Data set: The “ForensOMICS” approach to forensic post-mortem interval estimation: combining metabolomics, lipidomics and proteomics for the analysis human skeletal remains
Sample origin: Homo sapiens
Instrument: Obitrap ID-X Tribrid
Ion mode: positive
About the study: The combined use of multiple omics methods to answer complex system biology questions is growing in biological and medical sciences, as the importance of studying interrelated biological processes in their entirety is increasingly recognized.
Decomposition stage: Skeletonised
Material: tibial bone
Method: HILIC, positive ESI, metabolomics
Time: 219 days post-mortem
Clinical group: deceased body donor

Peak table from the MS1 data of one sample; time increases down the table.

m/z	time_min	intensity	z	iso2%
603.905	8.16	7.2e4	2	-
702.421	8.16	7.1e4	2	-
713.970	8.16	6.8e4	2	-
735.983	8.16	6.5e4	2	-
625.918	8.16	6.5e4	-	-
629.312	8.16	5.4e4	1	-
692.459	8.16	5.0e4	-	-
768.962	8.16	4.8e4	2	-
592.356	8.16	4.8e4	2	-
673.338	8.16	4.8e4	-	-
677.941	8.16	4.4e4	2	-
717.364	8.16	4.4e4	-	-
514.740	8.16	4.3e4	-	-
856.513	8.16	4.1e4	2	-
481.774	8.16	3.8e4	-	-
754.444	8.16	3.8e4	1	-
774.398	8.16	3.4e4	-	-
656.429	8.16	3.2e4	-	-
834.499	8.16	3.2e4	2	-
824.034	8.16	2.9e4	-	-
313.851	8.17	1.9e5	-	-
173.460	8.17	1.6e5	-	-
497.234	8.17	1.5e5	1	-
358.834	8.17	9.9e4	-	-
510.782	8.17	8.3e4	-	-
790.473	8.17	6.2e4	2	-
354.816	8.17	6.0e4	-	-
401.790	8.17	6.0e4	-	-
124.922	8.17	5.9e4	-	-
732.431	8.17	5.7e4	2	-
581.891	8.17	5.6e4	-	-
594.743	8.17	5.3e4	-	-
758.497	8.17	5.2e4	2	-
802.022	8.17	5.0e4	-	-
644.379	8.17	4.9e4	-	-
336.842	8.17	4.7e4	-	-
796.411	8.17	4.6e4	-	-
559.878	8.17	4.5e4	-	-
465.800	8.17	4.5e4	-	-
688.406	8.17	4.5e4	1	-
780.008	8.17	4.4e4	1	-
721.967	8.17	4.2e4	2	-
761.390	8.17	4.1e4	-	-
270.854	8.17	4.1e4	-	-
611.902	8.17	4.0e4	2	-
633.915	8.17	3.9e4	2	-
752.386	8.17	3.7e4	-	-
699.954	8.17	3.7e4	2	-
355.784	8.17	3.6e4	-	-
615.371	8.17	3.5e4	-	-
686.346	8.17	3.4e4	-	-
604.907	8.17	3.4e4	-	-
266.841	8.17	3.2e4	-	-
666.894	8.17	3.1e4	2	-
812.486	8.17	3.1e4	2	-
649.696	8.17	2.9e4	-	-
570.845	8.17	2.9e4	-	-
264.843	8.18	6.6e4	-	-
426.821	8.18	6.1e4	-	-
622.366	8.18	4.6e4	-	-
342.860	8.18	4.2e4	-	-
710.418	8.18	3.5e4	-	-
578.769	8.18	3.2e4	-	-
258.898	8.20	7.4e4	-	-
317.828	8.20	4.7e4	-	-
242.149	8.21	3.6e4	-	-
247.128	8.23	1.2e5	-	-
242.925	8.23	5.0e4	-	-
533.716	8.23	3.5e4	-	-
708.509	8.24	4.3e4	-	-
721.504	8.24	4.2e4	1	-
709.513	8.24	3.4e4	-	-
687.430	8.24	6.6e4	-	-
860.664	8.24	5.3e4	-	-
821.568	8.24	4.0e4	1	-
629.469	8.24	3.8e4	-	-
756.532	8.24	3.7e4	-	-
583.408	8.24	3.4e4	-	-
673.997	8.24	3.1e4	-	-
644.407	8.30	3.5e4	-	-
596.508	8.30	3.3e4	-	-
523.668	8.30	3.2e4	-	-
583.074	8.30	3.1e4	-	-
496.420	8.30	3.0e4	-	-
673.495	8.31	3.3e4	-	-
778.545	8.31	3.2e4	-	-
578.412	8.32	3.6e4	-	-
125.986	8.33	7.2e4	-	-
727.023	8.36	3.3e4	-	-
539.382	8.36	2.9e4	-	-
303.883	8.37	5.5e4	-	-
202.154	8.37	3.8e4	-	-
621.769	8.37	3.2e4	-	-
186.980	8.38	5.3e4	-	-
521.771	8.38	4.3e4	-	-
470.811	8.38	4.1e4	-	-
749.036	8.38	3.9e4	-	-
355.834	8.38	3.0e4	-	-
599.378	8.40	7.8e4	-	-
844.082	8.40	3.1e4	-	-
222.112	8.40	2.9e4	-	-
173.459	8.41	1.2e5	-	-
118.450	8.41	8.3e4	-	-
280.096	8.41	6.8e4	-	-
184.122	8.41	4.7e4	-	-
666.420	8.41	4.3e4	-	-
354.284	8.41	4.1e4	-	-
640.534	8.41	4.0e4	-	-
179.063	8.41	3.9e4	-	-
552.482	8.41	3.4e4	-	-
417.879	8.41	3.2e4	-	-
353.868	8.42	3.0e4	-	-
117.724	8.42	1.2e5	-	-
814.573	8.42	1.0e5	-	-
857.596	8.42	8.1e4	-	-
734.519	8.42	6.7e4	-	-
577.742	8.42	6.3e4	-	-
371.227	8.42	6.0e4	-	-
170.124	8.42	5.1e4	-	-
425.310	8.42	4.3e4	-	-
263.008	8.42	3.8e4	-	-
380.337	8.43	3.1e4	-	-
156.042	8.44	8.4e4	-	-
771.050	8.44	4.6e4	-	-
226.154	8.44	3.2e4	-	-
436.399	8.44	3.0e4	-	-
117.725	8.45	1.8e5	-	-
118.448	8.45	1.8e5	-	-
118.096	8.45	9.2e4	-	-
421.855	8.45	4.6e4	-	-
581.701	8.45	3.9e4	-	-
538.743	8.45	2.9e4	-	-
623.451	8.46	1.8e5	2	-
667.477	8.46	1.8e5	2	-
711.503	8.46	1.6e5	2	-
372.259	8.46	1.5e5	-	-
813.571	8.46	1.5e5	2	-
791.558	8.46	1.4e5	2	-
416.285	8.46	1.2e5	-	-
118.102	8.46	1.2e5	-	-
733.516	8.46	1.1e5	-	-
327.200	8.46	1.1e5	-	-
696.436	8.46	1.0e5	-	-
756.031	8.46	1.0e5	-	-
652.410	8.46	9.7e4	1	-
835.584	8.46	9.5e4	2	-
173.462	8.46	8.3e4	-	-
904.690	8.46	8.1e4	-	-
948.717	8.46	8.0e4	1	-
753.470	8.46	7.6e4	-	-
577.365	8.46	7.0e4	2	-
504.337	8.46	6.9e4	-	-
684.560	8.46	6.8e4	-	-
513.888	8.46	6.8e4	-	-
709.443	8.46	6.7e4	1	-
816.639	8.46	6.5e4	-	-
393.209	8.46	6.3e4	-	-
621.893	8.46	6.3e4	-	-
858.098	8.46	6.1e4	-	-
118.098	8.46	6.0e4	-	-
533.339	8.46	5.9e4	-	-
821.568	8.46	5.8e4	2	-
819.509	8.46	5.6e4	2	-
901.624	8.46	5.2e4	-	-
592.418	8.46	5.1e4	-	-
491.875	8.46	5.0e4	-	-
524.450	8.46	4.7e4	-	-
481.261	8.46	4.6e4	-	-
305.156	8.46	4.6e4	-	-
568.399	8.46	4.5e4	-	-
467.300	8.46	4.5e4	-	-
788.608	8.46	4.2e4	-	-
593.086	8.46	4.1e4	-	-
548.363	8.46	4.1e4	-	-
629.469	8.46	3.9e4	-	-
920.685	8.46	3.9e4	-	-
466.409	8.46	3.8e4	-	-
964.710	8.46	3.7e4	-	-
585.443	8.46	3.6e4	-	-
342.212	8.46	3.5e4	-	-
705.010	8.46	3.2e4	-	-
625.727	8.46	3.1e4	-	-
379.249	8.46	3.0e4	-	-
842.023	8.46	2.9e4	-	-
520.331	8.47	2.1e5	1	-
601.438	8.47	1.8e5	2	-
549.916	8.47	1.6e5	-	-
579.425	8.47	1.6e5	1	-
527.401	8.47	1.6e5	-	-
328.232	8.47	1.3e5	-	-
460.311	8.47	9.0e4	-	-
775.482	8.47	8.7e4	2	-
799.555	8.47	8.7e4	-	-
731.456	8.47	8.6e4	2	-
643.404	8.47	8.4e4	-	-
728.587	8.47	8.2e4	-	-
284.206	8.47	8.2e4	-	-
563.068	8.47	7.8e4	3	-
778.044	8.47	7.8e4	-	-
665.417	8.47	7.8e4	2	-
879.610	8.47	7.6e4	2	-
240.180	8.47	7.4e4	-	-
552.350	8.47	7.0e4	3	-
493.984	8.47	6.3e4	-	-
687.932	8.47	6.3e4	-	-
992.742	8.47	5.9e4	1	-
797.495	8.47	5.8e4	-	-
784.489	8.47	5.8e4	-	-
508.659	8.47	5.7e4	-	-
554.058	8.47	5.7e4	-	-
740.462	8.47	5.2e4	-	-
538.009	8.47	5.2e4	-	-
861.666	8.47	5.0e4	-	-
924.138	8.47	4.8e4	-	-
640.533	8.47	4.6e4	-	-
437.235	8.47	4.5e4	-	-
452.394	8.47	4.5e4	-	-
570.456	8.47	4.5e4	-	-
843.581	8.47	4.4e4	-	-
609.386	8.47	4.1e4	-	-
508.456	8.47	4.1e4	-	-
496.419	8.47	4.0e4	-	-
660.984	8.47	3.9e4	-	-
422.383	8.47	3.8e4	-	-
563.428	8.47	3.8e4	2	-
549.061	8.47	3.6e4	-	-
468.389	8.47	3.5e4	-	-
525.287	8.47	3.3e4	-	-
553.723	8.47	3.2e4	-	-
656.528	8.47	3.2e4	-	-
536.402	8.47	3.2e4	-	-
497.235	8.47	3.0e4	-	-
578.077	8.48	5.4e4	-	-
548.392	8.52	6.1e4	-	-
550.417	8.52	4.2e4	-	-
695.509	8.52	3.9e4	-	-
510.435	8.52	3.2e4	-	-
607.958	8.52	2.9e4	-	-
583.409	8.53	4.1e4	-	-
227.175	8.53	3.2e4	-	-
480.785	8.54	3.0e4	-	-
126.054	8.56	2.1e5	-	-
596.711	8.56	3.4e4	3	-
832.632	8.57	4.9e4	1	-
721.504	8.57	4.1e4	-	-
744.581	8.57	4.1e4	-	-
539.048	8.57	4.1e4	-	-
651.482	8.57	3.9e4	-	-
524.373	8.57	3.4e4	-	-
636.778	8.57	3.1e4	-	-
464.298	8.57	2.9e4	-	-
274.273	8.57	2.9e4	-	-
598.084	8.57	2.9e4	-	-
797.997	8.60	3.1e4	-	-
186.980	8.61	5.9e4	-	-
141.983	8.61	3.1e4	-	-
470.811	8.61	3.1e4	-	-
521.771	8.61	3.1e4	-	-
161.969	8.61	3.0e4	-	-
125.986	8.65	1.0e5	-	-
265.111	8.65	1.0e5	1	-
208.063	8.65	6.5e4	-	-
567.694	8.65	3.6e4	-	-
644.407	8.65	3.3e4	-	-
739.534	8.65	2.9e4	-	-
146.092	8.68	9.7e4	-	-
360.125	8.68	3.0e4	-	-
299.134	8.69	1.1e5	1	-
361.219	8.69	6.7e4	-	-
159.112	8.70	3.8e4	-	-
241.154	8.71	9.7e4	1	-
113.107	8.73	1.3e5	-	-
138.054	8.77	7.5e4	-	-
708.509	8.77	5.5e4	1	-
286.121	8.79	5.8e4	-	-
548.726	8.80	4.1e4	-	-
220.934	8.84	7.5e4	-	-
164.920	8.84	6.0e4	-	-
218.919	8.84	3.4e4	-	-
607.428	8.85	2.9e4	-	-
117.138	8.88	1.9e5	-	-
353.868	8.89	4.2e4	-	-
470.795	8.89	3.4e4	-	-
222.112	8.89	3.3e4	-	-
421.856	8.90	3.5e4	-	-
299.182	8.91	3.0e4	-	-
352.897	8.92	4.8e4	-	-
132.101	8.93	1.3e5	-	-
173.460	8.93	8.5e4	-	-
624.845	8.93	7.1e4	-	-
556.858	8.93	6.9e4	-	-
692.832	8.93	6.3e4	-	-
217.104	8.94	1.1e5	-	-
828.807	8.94	4.3e4	-	-
226.940	8.94	4.0e4	-	-
896.794	8.94	3.7e4	-	-
901.808	8.95	3.4e4	-	-
294.938	8.96	2.1e5	1	-
804.842	8.96	2.0e5	1	-
907.324	8.96	6.4e4	2	-
941.318	8.96	6.2e4	2	-
771.350	8.96	4.1e4	-	-
961.775	8.96	3.9e4	-	-
969.795	8.96	3.0e4	-	-
935.799	8.96	2.9e4	1	-
940.816	8.97	2.2e5	1	-
872.829	8.97	2.0e5	2	-
173.462	8.97	1.3e5	-	-
736.855	8.97	1.2e5	2	-
757.814	8.97	1.0e5	-	-
167.078	8.97	9.1e4	-	-
393.209	8.97	8.4e4	1	-
305.156	8.97	7.9e4	1	-
437.235	8.97	7.7e4	1	-
689.827	8.97	7.6e4	1	-
805.344	8.97	7.3e4	2	-
825.801	8.97	6.6e4	-	-
893.788	8.97	6.4e4	-	-
839.337	8.97	6.3e4	-	-
975.312	8.97	6.2e4	2	-
173.078	8.97	5.6e4	-	-
481.261	8.97	5.3e4	1	-
569.313	8.97	4.7e4	-	-
525.287	8.97	4.2e4	1	-
540.888	8.97	3.8e4	-	-
833.820	8.97	3.2e4	1	-
683.970	8.97	3.0e4	2	-
349.182	8.99	8.7e4	-	-
255.097	8.99	3.6e4	-	-
608.875	8.99	8.4e4	-	-
261.130	8.99	7.4e4	-	-
760.819	8.99	6.8e4	-	-
123.055	8.99	5.2e4	-	-
553.852	9.00	1.5e5	-	-
621.840	9.00	1.4e5	-	-
420.884	9.00	8.0e4	-	-
488.871	9.00	6.7e4	-	-
485.866	9.00	5.2e4	-	-
510.855	9.00	4.5e4	-	-
578.842	9.00	3.2e4	-	-
349.891	9.01	1.5e5	-	-
417.879	9.01	1.5e5	1	-
442.868	9.01	6.3e4	-	-
424.896	9.01	5.0e4	-	-
492.883	9.01	4.5e4	-	-
527.853	9.01	3.6e4	-	-
663.828	9.01	3.3e4	-	-
560.869	9.01	3.3e4	-	-
216.922	9.02	1.1e5	-	-
421.855	9.02	4.8e4	-	-
534.805	9.02	3.9e4	-	-
489.842	9.02	3.6e4	-	-
595.840	9.02	3.3e4	-	-
242.925	9.02	3.2e4	-	-
252.875	9.02	3.1e4	-	-
490.868	9.02	3.0e4	-	-
353.868	9.03	4.7e4	-	-
160.096	9.04	6.2e4	-	-
158.092	9.07	3.2e4	-	-
143.996	9.07	2.9e4	-	-
133.133	9.09	9.6e4	-	-
709.443	9.09	5.3e4	-	-
141.065	9.09	3.3e4	-	-
343.874	9.11	3.6e4	-	-
355.834	9.11	3.6e4	-	-
470.795	9.11	2.9e4	-	-
493.984	9.12	3.1e4	-	-
202.129	9.14	1.0e5	-	-
501.381	9.14	3.8e4	-	-
116.070	9.15	1.8e5	-	-
176.127	9.15	3.2e4	-	-
139.987	9.17	7.1e4	-	-
173.461	9.17	4.7e4	-	-
130.086	9.21	1.9e5	1	-
577.742	9.23	3.5e4	-	-
184.985	9.26	1.4e5	-	-
143.958	9.26	6.8e4	-	-
199.127	9.26	4.3e4	-	-
161.969	9.26	3.9e4	-	-
552.350	9.26	3.3e4	-	-
308.889	9.27	4.8e4	-	-
186.980	9.27	4.7e4	-	-
140.995	9.27	4.1e4	-	-
238.906	9.27	3.4e4	-	-
162.112	9.30	1.3e5	-	-
577.365	9.30	4.3e4	-	-
152.947	9.30	3.8e4	-	-
592.752	9.30	3.2e4	-	-
673.494	9.30	3.0e4	-	-
379.248	9.30	3.0e4	-	-
756.532	9.30	2.9e4	-	-
370.735	9.30	2.9e4	-	-
173.462	9.33	4.3e4	-	-
708.509	9.34	4.8e4	-	-
139.122	9.37	1.2e5	-	-
129.102	9.37	1.2e5	-	-
167.154	9.37	8.6e4	-	-
244.111	9.37	7.6e4	-	-
778.043	9.37	5.5e4	-	-
141.138	9.37	5.1e4	-	-
